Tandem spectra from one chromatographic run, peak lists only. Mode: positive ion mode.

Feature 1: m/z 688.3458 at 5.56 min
335.1483 100
211.1429 69
183.1488 56
363.1444 56
268.0717 26
336.1534 25
326.2058 22
460.1926 16
364.1466 15
229.1523 15
116.0705 12
250.0632 11
184.1528 8
212.1442 8

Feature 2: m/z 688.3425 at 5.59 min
335.1492 100
183.1490 71
211.1426 69
363.1419 61
268.0713 42
326.2068 39
364.1500 24
460.1960 20
336.1516 18
229.1517 17
212.1456 15
461.1981 14
116.0711 10
251.0625 8

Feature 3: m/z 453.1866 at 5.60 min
453.1862 100
133.0643 11
110.0720 10
319.1188 9
145.0800 8
120.0833 7
185.1665 7
397.1309 7
86.0990 6
356.2406 6
141.0993 6
207.1914 6
126.0803 6
266.1259 6

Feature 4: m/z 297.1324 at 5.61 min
133.0652 100
105.0700 28
134.0689 25
196.0856 18
123.0794 16
147.1151 15
279.2001 15
109.0996 15
284.1696 14
103.0594 14
136.0991 13
106.0720 13
165.0934 12
110.0922 12

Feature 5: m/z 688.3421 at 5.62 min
335.1482 100
183.1480 56
211.1427 48
363.1412 36
268.0737 22
250.0581 18
326.2107 16
453.1756 15
364.1426 13
602.0253 13
229.1527 13
212.1443 11
267.0884 11
250.0951 11

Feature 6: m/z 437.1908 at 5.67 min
437.1914 100
303.1171 26
285.1165 20
317.1535 17
96.0798 16
103.0546 15
84.0857 14
185.1368 13
285.1482 13
132.0803 13
183.1521 13
188.0857 12
125.1070 12
140.0698 12

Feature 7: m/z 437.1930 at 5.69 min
437.1923 100
110.0730 23
354.2548 23
84.0802 18
149.0300 15
231.1210 14
160.0776 13
103.0820 13
308.2512 12
293.0518 12
100.0361 12
147.0692 12
79.1089 12
217.1743 12

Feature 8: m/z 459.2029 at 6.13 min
266.1283 100
213.0631 24
248.1190 20
267.1306 13
294.1263 12
185.0717 8
167.0601 8
195.0538 7
149.0282 7
186.1252 7
314.1302 6
315.0928 6
184.8771 6
161.0245 6

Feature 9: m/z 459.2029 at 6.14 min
266.1284 100
267.1318 34
213.0638 24
185.0725 22
196.0547 14
167.0643 14
294.1226 12
112.1202 12
315.1412 10
155.0822 9
248.1105 9
285.1244 9
113.0609 9
265.1490 8

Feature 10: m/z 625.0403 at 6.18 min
622.0273 100
623.0298 43
540.0045 18
477.9865 8
558.0139 6
393.9686 6
541.0075 5
455.9832 5
475.9918 4
413.9743 4
331.9514 3
478.9883 3

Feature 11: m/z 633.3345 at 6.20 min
280.1425 100
308.1389 63
281.1472 33
211.1456 22
183.1451 17
309.1400 14
326.2079 11
167.0578 10
229.1558 10
116.0708 8
110.0715 7
120.0813 7
279.1799 7
547.8271 7

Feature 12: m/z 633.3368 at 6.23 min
280.1436 100
308.1364 72
281.1443 23
309.1397 19
211.1440 17
326.2077 13
183.1490 12
116.0678 8
185.0709 6
132.8696 6
87.0459 6
184.1564 5
70.0693 5
230.1622 5

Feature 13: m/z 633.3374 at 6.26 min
280.1429 100
308.1396 55
281.1459 24
309.1444 17
336.1744 15
211.1420 13
183.1478 12
335.1528 12
310.1690 11
130.0754 10
230.1217 9
122.1123 9
553.8127 9
209.0812 8

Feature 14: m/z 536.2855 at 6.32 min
280.1434 100
281.1478 23
308.1389 12
229.1507 12
212.0834 9
309.1353 9
213.0677 7
185.0747 6
282.1483 6
281.1857 5
262.1292 5
263.1300 5
363.8669 4
159.0874 4

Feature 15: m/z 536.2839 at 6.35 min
280.1440 100
281.1474 44
282.1503 20
308.1347 17
213.0632 17
185.0713 12
195.0582 11
536.2852 10
129.1054 9
395.1285 9
251.2021 9
275.0042 9
217.1331 9
301.0061 9

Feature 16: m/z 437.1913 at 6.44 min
437.1910 100
151.0418 12
306.0797 12
380.1252 12
90.0535 12
120.0628 11
137.1329 11
130.0663 11
135.0791 10
149.1011 10
298.1129 10
231.1148 10
310.1620 10
145.1111 9

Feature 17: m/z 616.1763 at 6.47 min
616.1818 100
557.1573 62
116.0738 34
351.9552 30
559.1705 30
264.1227 29
343.2268 29
290.0752 29
479.9058 29
514.8688 29
614.1763 29
363.2493 29
178.1393 28
603.2377 28

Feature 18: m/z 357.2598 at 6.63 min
357.2599 100
155.1441 19
187.0892 16
130.0922 16
355.1850 15
180.0443 13
160.0876 13
163.0793 13
282.2774 13
115.9666 13
148.1221 13
235.1301 12
272.0948 12
112.0824 12

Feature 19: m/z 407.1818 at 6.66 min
407.1823 100
84.0857 20
321.1270 17
149.0938 17
151.0760 16
117.0716 16
164.1202 16
305.0859 15
338.1819 15
264.1435 15
208.0420 14
167.1429 14
266.1081 14
307.1413 14

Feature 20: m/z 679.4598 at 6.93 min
679.4586 100
365.1367 15
455.1642 14
312.2767 12
329.2037 12
233.1306 12
175.1058 11
313.0499 11
485.1017 11
244.0711 10
339.1884 10
419.1880 10
542.8514 10
622.0291 10

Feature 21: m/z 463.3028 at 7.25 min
463.3019 100
337.1521 10
173.0824 9
279.1703 8
175.1019 8
443.2631 8
329.0549 7
199.0949 7
227.0535 6
312.8532 6
399.1619 6
127.0330 6
158.0646 6
216.0802 6

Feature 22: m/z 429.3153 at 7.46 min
429.3173 100
327.2220 19
150.0322 15
266.1569 15
124.0419 14
78.0184 14
294.1452 13
306.2573 13
332.1521 13
198.1312 12
271.9802 12
289.1585 12
153.1034 11
146.0610 11

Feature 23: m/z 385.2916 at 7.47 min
385.2918 100
327.2243 42
319.0560 17
324.3248 16
131.0134 13
95.0655 12
166.1268 12
261.1220 11
302.1559 11
175.1255 10
197.0666 10
203.1286 10
299.2055 10
121.0581 10

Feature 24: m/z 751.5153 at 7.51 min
751.5142 100
343.2145 9
165.0806 8
345.2035 8
513.7147 7
564.6760 7
328.2307 7
213.0285 7
234.0098 7
230.1037 7
321.2454 7
351.1192 7
89.0603 7
454.2768 7

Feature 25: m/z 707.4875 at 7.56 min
707.4843 100
537.4877 30
564.5066 18
563.5026 16
565.5104 11
538.4905 11
327.2271 10
291.2411 9
283.2682 8
383.2179 8
426.3280 8
337.2540 8
83.0860 7
133.0861 7

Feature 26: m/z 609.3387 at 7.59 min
609.3393 100
327.2305 11
328.2340 8
293.1428 4
329.2424 3
349.2298 3
307.1136 3
314.2011 3
339.2556 3
291.2253 3
322.1789 3
261.1328 3
120.0803 3
283.2569 3

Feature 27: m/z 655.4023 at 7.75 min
655.3975 100
259.1702 26
483.2936 23
299.2562 14
315.2281 13
485.3075 11
109.1070 10
414.1769 9
165.0959 9
215.1461 8
413.1764 8
476.1812 8
638.2529 8
269.1747 8

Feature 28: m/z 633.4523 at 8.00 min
633.4503 100
351.2466 14
327.2324 10
301.1423 7
333.2725 7
305.2441 6
229.1579 5
279.2366 5
306.2476 5
332.2644 5
155.1071 5
395.9673 5
227.0654 5
335.2102 5

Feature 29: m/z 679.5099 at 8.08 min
351.2490 100
352.2515 24
305.2423 10
677.4773 8
353.2584 8
349.2367 5
349.2671 5
350.2685 4
306.2482 4

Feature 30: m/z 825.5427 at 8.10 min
497.2773 100
351.2496 44
498.2798 34
352.2567 9
314.2744 7
313.2693 7
339.2914 6
305.2418 6
499.2864 6
230.1120 5
109.0282 4
540.2965 4
515.2839 4
519.2634 4

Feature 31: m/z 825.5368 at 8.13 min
497.2777 100
498.2788 29
351.2492 28
519.2571 11
313.2732 10
578.5212 9
353.2559 7
314.2828 7
539.2919 6
441.2177 5
340.2900 5
339.2874 5
540.2869 5
498.3686 5

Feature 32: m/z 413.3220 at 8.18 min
413.3214 100
410.4715 13
301.1604 10
146.1089 9
168.9465 9
123.1159 8
95.0867 8
154.1109 8
315.1599 7
285.1533 7
108.0907 7
136.0781 7
164.1038 7
262.0702 7

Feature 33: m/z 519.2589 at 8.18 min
519.2590 100
251.0429 62
364.1796 22
307.1089 21
365.1829 14
102.1043 13
375.2846 13
227.1581 12
209.0811 12
363.1709 12
158.9753 12
226.1376 11
196.1160 11
293.1945 11

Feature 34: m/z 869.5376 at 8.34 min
643.5297 100
644.5256 69
869.5358 51
379.2788 30
605.3011 26
865.5069 24
645.5391 23
380.2876 21
866.5117 19
644.6439 16
270.9748 14
339.2927 14
752.5210 14
268.0933 13

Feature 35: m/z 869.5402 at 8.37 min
643.5247 100
869.5440 52
865.5017 36
644.5225 33
379.2807 25
605.2872 24
339.2807 23
866.5027 19
735.5341 13
867.5281 13
583.2474 12
254.1382 11
444.7290 10
645.5398 10

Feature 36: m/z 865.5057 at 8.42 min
339.2903 100
865.5014 83
643.5273 70
340.2931 62
603.5269 26
167.1454 26
566.2864 24
265.2538 23
379.2690 20
583.2559 20
605.3038 20
609.2717 16
261.1315 16
262.1379 15

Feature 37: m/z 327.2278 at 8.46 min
327.2292 100
196.1134 23
114.0905 17
83.0880 15
95.0848 15
149.1400 13
225.0898 12
163.1504 12
283.2032 12
230.8823 12
134.9559 12
137.0911 11
114.0332 11
161.1407 11

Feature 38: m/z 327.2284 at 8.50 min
327.2300 100
285.2875 12
310.3125 11
123.1115 11
105.0762 11
123.0784 10
157.1112 10
136.0921 10
179.0933 9
127.0821 9
229.0946 9
185.8920 9
114.0905 9
126.9634 9

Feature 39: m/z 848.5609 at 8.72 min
339.2878 100
565.3011 53
603.5329 37
265.2503 35
621.5390 27
618.5148 26
340.2927 26
604.5321 18
529.4945 16
247.2415 16
619.5170 16
566.3029 14
121.1008 13
209.0072 13

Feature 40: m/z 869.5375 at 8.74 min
643.5247 100
644.5287 38
869.5386 25
645.5214 19
605.2892 18
379.2789 12
865.5084 12
867.5054 11
866.5189 9
606.3105 9
249.0126 6
339.2901 6
867.5776 6
329.0290 6

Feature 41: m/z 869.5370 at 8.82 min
643.5227 100
644.5267 66
869.5397 42
379.2775 22
866.5047 18
865.5109 16
645.5278 14
340.2885 14
867.4902 13
605.2968 13
339.2840 11
230.9924 9
380.2774 8
606.2949 8

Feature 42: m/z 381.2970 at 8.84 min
214.2521 100
215.2552 44
177.1617 39
163.1526 35
107.0909 35
128.1103 32
366.1108 31
332.2276 31
157.1042 30
239.0351 30
124.1169 29
97.0955 27
278.2869 27
109.1000 26

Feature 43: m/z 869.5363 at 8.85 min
643.5237 100
869.5400 39
644.5258 29
605.2969 14
340.2865 13
606.3004 11
341.0569 11
645.5292 11
866.5024 10
379.2788 10
867.5026 8
339.2883 7
249.0015 6
380.2830 5

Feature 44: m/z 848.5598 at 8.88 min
339.2883 100
603.5275 36
565.3001 33
265.2509 25
340.2899 21
621.5419 21
604.5323 17
618.5063 16
266.2566 14
566.3105 12
529.4920 9
619.5077 9
135.1168 9
848.5595 7

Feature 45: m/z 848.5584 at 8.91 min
339.2872 100
265.2521 35
603.5339 32
340.2944 31
565.3012 30
604.5389 26
621.5403 16
566.3039 15
618.5196 12
247.2448 10
191.0014 10
619.5210 9
530.4946 9
568.3162 8

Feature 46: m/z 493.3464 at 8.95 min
493.3426 100
195.0994 31
347.2817 16
211.1439 15
117.0544 14
491.2804 14
155.1093 14
301.2853 13
459.3886 13
218.0891 13
251.1310 13
300.9852 13
363.1843 13
339.8210 12

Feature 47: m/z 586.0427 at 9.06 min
558.0179 100
586.0482 42
393.9725 35
559.0089 31
455.9853 26
391.9991 16
583.3952 15
97.1052 15
542.2157 14
351.9590 14
584.4352 13
438.7160 13
275.0267 13
372.9578 12

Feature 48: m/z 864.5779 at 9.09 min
339.2881 100
340.2935 33
603.5255 22
565.3003 20
265.2544 20
643.5217 17
379.2900 17
604.5302 15
566.3032 9
313.2801 8
313.2593 8
361.2571 7
605.2753 6
184.9174 6

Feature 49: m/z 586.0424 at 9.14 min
558.0099 100
586.0450 54
455.9857 26
559.0116 25
190.8954 14
329.2451 13
123.9995 12
476.9830 12
150.0854 11
351.9621 11
267.1592 10
267.9298 10
314.1545 10
343.2151 10

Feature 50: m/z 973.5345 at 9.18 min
344.1620 100
273.1266 67
457.2472 67
86.0947 29
528.2790 28
641.3672 24
529.2894 22
245.1306 19
345.1693 19
261.1529 19
905.5242 16
274.1176 15
158.1391 14
120.0805 14

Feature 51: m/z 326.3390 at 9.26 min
326.3390 100
256.2600 92
163.1497 36
285.2750 35
257.2569 32
111.0782 30
109.0975 23
102.0976 22
257.1147 20
151.0924 19
89.0655 19
101.0601 18
103.0761 17
121.1005 17

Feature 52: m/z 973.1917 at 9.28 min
344.1610 100
273.1241 60
528.2813 46
457.2435 36
529.2870 19
641.3647 19
362.2070 18
245.1294 14
754.4444 14
274.1230 14
345.1621 14
722.3416 13
316.1680 13
593.2951 12

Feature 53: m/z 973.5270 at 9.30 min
344.1603 100
273.1246 77
528.2820 57
457.2422 56
641.3717 26
332.2004 22
274.1319 21
86.0966 20
345.1690 19
529.2791 19
362.2083 19
389.2125 17
446.2329 16
694.4075 15

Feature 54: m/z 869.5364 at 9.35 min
643.5226 100
644.5250 63
869.5352 55
645.5264 27
605.2911 18
379.2807 18
867.4915 11
609.2699 10
685.5290 8
83.0895 8
380.2827 7
340.2883 7
606.2931 7
249.0057 7

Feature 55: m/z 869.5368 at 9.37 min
643.5211 100
644.5270 40
869.5416 27
605.2917 20
645.5251 16
339.2813 14
379.2790 13
248.9975 12
866.4935 12
340.2960 9
380.2872 9
606.2949 8
230.9987 6
266.2577 5

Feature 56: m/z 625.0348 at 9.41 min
622.0270 100
623.0295 32
540.0036 12
477.9866 6
558.0151 5
393.9687 5
475.9888 5
541.0053 4
331.9523 3
455.9850 3

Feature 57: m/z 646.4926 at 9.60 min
646.4872 100
365.1184 23
523.4772 22
488.2576 19
293.2144 17
95.0905 17
199.1672 16
341.2622 16
229.1964 15
549.4391 15
109.1055 15
124.1135 14
133.0916 14
239.2316 14

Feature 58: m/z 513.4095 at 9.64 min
513.4092 100
327.2281 1
493.2422 1
360.3860 1
497.6622 1
168.9216 1
293.1428 1
185.1227 1
271.1604 1
192.1055 1
121.0993 1
398.7912 1
389.3841 1
502.6901 1

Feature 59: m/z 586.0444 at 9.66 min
558.0168 100
586.0423 43
393.9652 15
413.9837 13
455.9818 13
125.9929 13
475.9767 12
559.0087 12
317.7192 12
327.2425 11
163.9481 10
320.2220 10
268.9196 10
332.9362 10

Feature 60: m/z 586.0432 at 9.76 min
558.0140 100
586.0361 24
559.0148 13
455.9859 12
411.9827 10
393.9613 9
311.9667 8
475.9863 8
327.2302 8
475.9972 8
157.0959 8
162.9019 7
270.9215 7
558.1045 7

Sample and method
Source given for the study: environmental samples
MS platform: maXis
Preparation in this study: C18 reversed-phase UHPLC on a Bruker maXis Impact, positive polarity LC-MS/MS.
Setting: cave
Material: bacterial isolate
Dataset: Cave Bacteria Metabolic Profiling
